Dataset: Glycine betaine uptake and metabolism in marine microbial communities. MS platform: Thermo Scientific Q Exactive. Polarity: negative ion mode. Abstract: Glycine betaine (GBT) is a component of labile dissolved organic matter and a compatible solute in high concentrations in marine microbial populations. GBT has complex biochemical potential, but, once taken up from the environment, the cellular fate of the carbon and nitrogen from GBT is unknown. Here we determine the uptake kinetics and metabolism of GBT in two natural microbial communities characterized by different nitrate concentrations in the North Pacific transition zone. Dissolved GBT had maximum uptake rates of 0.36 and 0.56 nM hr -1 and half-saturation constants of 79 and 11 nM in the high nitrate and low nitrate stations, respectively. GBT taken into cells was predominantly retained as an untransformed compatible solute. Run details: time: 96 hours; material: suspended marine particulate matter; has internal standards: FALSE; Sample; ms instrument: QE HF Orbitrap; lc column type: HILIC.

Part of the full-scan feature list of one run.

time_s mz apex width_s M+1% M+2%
798 60.9880 1.9e6 3 - -
798 61.0007 1.3e6 3 - -
799 60.9830 1.4e6 3 - -
799 60.0079 2.6e6 7 5 -
800 60.9880 2.3e6 2 - -
800 61.0006 1.5e6 3 - -
800 83.0239 9.9e5 8 - -
801 60.9879 5.8e6 2 - -
801 60.9889 2.6e6 4 - -
801 60.9951 2.3e6 2 - -
801 60.9959 1.7e6 3 - -
801 60.9833 8.9e5 2 - -
802 60.9830 1.6e6 3 - -
806 106.0399 4.8e6 5 - -
806 60.0079 2.7e6 6 - -
806 132.0557 9.0e5 4 - -
808 61.0006 1.5e6 5 - -
808 107.0352 1.7e6 5 - -
808 60.9830 1.4e6 2 - -
808 109.0396 1.1e6 5 - -
808 83.0239 1.0e6 2 - -
808 91.0290 7.1e5 3 - -
809 60.9878 5.5e6 3 3 -
809 60.9885 3.3e6 3 5 -
809 60.9891 2.8e6 3 6 -
809 61.0007 1.2e6 4 - -
811 60.9948 2.9e6 2 5 -
811 60.9830 1.5e6 6 - -
815 60.0079 2.8e6 11 4 -
816 109.0396 8.9e5 4 - -
817 60.9884 5.5e6 2 2 -
817 60.9831 1.5e6 2 - -
817 60.9881 3.5e6 1 4 -
817 61.0006 1.5e6 3 - -
817 107.0352 1.2e6 2 - -
818 60.9888 3.4e6 5 4 -
818 60.9830 1.4e6 2 - -
818 60.9950 2.9e6 4 - -
818 60.9959 1.8e6 3 - -
818 60.9833 1.2e6 4 - -
819 61.0009 1.4e6 2 - -
820 60.9830 1.4e6 4 - -
820 60.9948 2.4e6 2 - -
820 60.9886 1.6e6 4 - -
820 61.0006 1.6e6 4 - -
821 74.9926 1.3e6 95 - -
821 60.0079 2.7e6 5 3 -
821 107.0352 2.0e6 2 - -
821 83.0239 1.9e6 2 - -
821 109.0396 1.7e6 2 - -
821 132.0558 9.5e5 2 - -
824 61.0007 1.3e6 3 - -
824 60.9955 3.5e6 2 6 -
824 60.9835 1.1e6 3 - -
825 60.0079 2.7e6 3 - -
825 60.9951 1.9e6 3 - -
825 60.9830 1.4e6 6 - -
825 61.0007 1.4e6 2 - -
826 60.9948 2.7e6 3 - -
826 60.9879 6.0e6 2 - -
826 60.9831 1.5e6 6 - -
827 60.9888 3.0e6 6 - -
827 61.0008 1.0e6 3 - -
828 60.9949 2.6e6 6 - -
831 60.0079 3.0e6 7 - -
833 83.0239 1.1e6 9 - -
833 91.0290 6.5e5 7 - -
834 106.0399 4.8e6 6 5 -
834 60.9959 4.8e6 3 - -
834 60.9830 1.6e6 3 - -
834 107.0352 1.4e6 3 - -
834 61.0008 1.3e6 3 - -
834 109.0396 9.8e5 8 - -
834 132.0557 6.9e5 3 - -
834 96.9510 9.3e5 2 - -
834 136.9390 7.9e5 5 - -
835 60.9881 2.9e6 3 5 -
835 96.9510 8.4e5 2 - -
835 60.0079 2.9e6 2 - -
835 96.9670 1.9e6 2 - -
836 60.9949 3.4e6 4 - -
836 96.9515 2.9e6 2 - -
836 118.9410 1.1e6 27 - -
836 98.9631 3.5e6 2 - -
836 60.9888 3.2e6 4 - -
836 96.9666 2.9e6 2 - -
836 61.0006 1.6e6 4 - -
837 60.9881 4.6e6 3 - -
837 96.9508 2.3e6 2 - -
837 96.9527 1.6e6 2 - -
837 96.9757 8.1e5 2 - -
838 96.9668 4.6e6 2 - -
838 96.9514 3.3e6 2 - -
838 60.9830 1.7e6 3 - -
838 96.9412 1.1e6 2 - -
838 96.9510 5.0e6 4 - -
838 195.9264 1.2e6 4 - -
838 216.8966 9.5e5 20 - -
838 96.7133 6.3e5 3 - -
839 60.9951 2.2e6 3 - -
839 96.9653 1.7e6 3 - -
839 96.9665 5.1e6 2 - -
839 96.9527 2.7e6 4 - -
839 96.9766 1.3e6 3 - -
839 96.9420 9.1e5 3 - -
840 79.9562 2.8e6 4 - -
840 314.8647 2.5e6 12 13 10
841 195.9264 1.8e6 11 - -
841 96.7136 6.8e5 6 - -
841 216.9092 3.1e6 16 - -
841 79.9561 2.9e6 4 - -
841 194.9045 7.5e5 5 - -
842 196.9313 1.7e6 14 - -
843 97.2052 7.4e5 8 - -
843 96.9668 4.8e6 3 - -
843 107.0352 3.0e6 2 - -
843 96.9651 2.6e6 4 - -
843 96.9541 1.7e6 2 - -
843 83.0239 1.5e6 2 - -
843 109.0396 1.3e6 2 - -
843 96.9766 1.2e6 3 - -
843 292.8953 1.2e6 11 - -
843 132.0557 1.2e6 3 - -
843 91.0290 8.1e5 2 - -
843 176.9969 6.5e5 5 - -
844 96.9511 5.7e6 2 - -
844 61.9871 4.4e6 4 - -
844 96.9430 7.4e5 5 - -
844 96.9666 5.8e6 3 - -
844 96.9508 5.3e6 2 - -
844 96.9633 1.4e6 9 - -
844 96.9641 1.2e6 8 - -
844 96.9412 1.1e6 3 - -
844 176.9163 1.1e6 13 - -
845 96.9521 4.5e6 6 - -
845 60.9831 1.6e6 3 - -
845 96.9413 1.2e6 5 - -
845 96.9668 5.1e6 2 - -
846 96.9519 4.8e6 4 - -
846 96.9651 2.4e6 8 - -
846 96.9532 1.6e6 8 - -
846 136.9391 1.2e6 17 - -
847 96.9528 2.1e6 3 - -
847 96.9768 8.2e5 3 - -
847 96.9510 4.7e6 2 - -
847 96.9665 4.4e6 2 - -
847 96.9649 1.9e6 3 - -
847 96.9765 1.1e6 6 - -
847 96.9438 6.7e5 4 - -
848 96.9667 4.6e6 3 - -
848 98.9631 5.7e6 5 - -
848 96.9512 3.5e6 6 - -
848 60.9890 2.1e6 2 - -
849 60.0079 3.2e6 29 - -
849 60.9832 1.5e6 2 - -
849 61.0008 1.1e6 3 - -
849 96.9415 7.5e5 5 - -
849 60.9886 3.2e6 3 - -
849 96.9667 2.7e6 6 - -
849 96.9527 1.7e6 3 - -
849 60.9960 1.5e6 3 - -
849 61.0006 1.4e6 2 - -
850 60.9878 4.2e6 5 - -
850 98.9630 3.5e6 4 - -
850 79.9562 1.2e6 2 - -
850 61.0011 1.3e6 2 - -
850 60.9831 1.3e6 2 - -
851 60.9886 4.3e6 3 3 3
851 60.9950 2.6e6 2 - -
851 96.9669 2.3e6 2 - -
851 83.0239 1.2e6 3 - -
851 96.9653 1.0e6 7 - -
851 109.0396 8.6e5 7 - -
852 107.0352 3.9e6 2 - -
852 132.0557 1.4e6 3 - -
852 145.0510 1.3e6 3 - -
852 118.0400 9.3e5 2 - -
852 157.0511 7.5e5 2 - -
852 91.0290 7.5e5 3 - -
852 79.9561 7.3e5 2 - -
852 120.0557 7.2e5 3 - -
852 130.0401 7.1e5 4 - -
852 105.0447 6.9e5 3 - -
853 61.9871 5.7e6 9 - -
853 96.9511 1.9e6 3 - -
853 96.9527 8.9e5 2 - -
854 60.9949 3.4e6 6 12 -
854 61.0006 1.6e6 3 - -
854 96.9508 1.2e6 3 - -
855 88.9869 3.1e6 12 - -
855 60.9888 2.6e6 3 - -
855 60.9835 1.0e6 2 - -
855 96.9514 1.0e6 4 - -
855 60.9958 5.5e6 3 2 -
855 60.9830 1.6e6 2 - -
859 61.0006 1.3e6 2 - -
859 60.9949 2.8e6 2 4 -
859 61.0007 1.5e6 2 - -
859 107.0352 1.4e6 7 - -
860 60.9830 1.4e6 2 - -
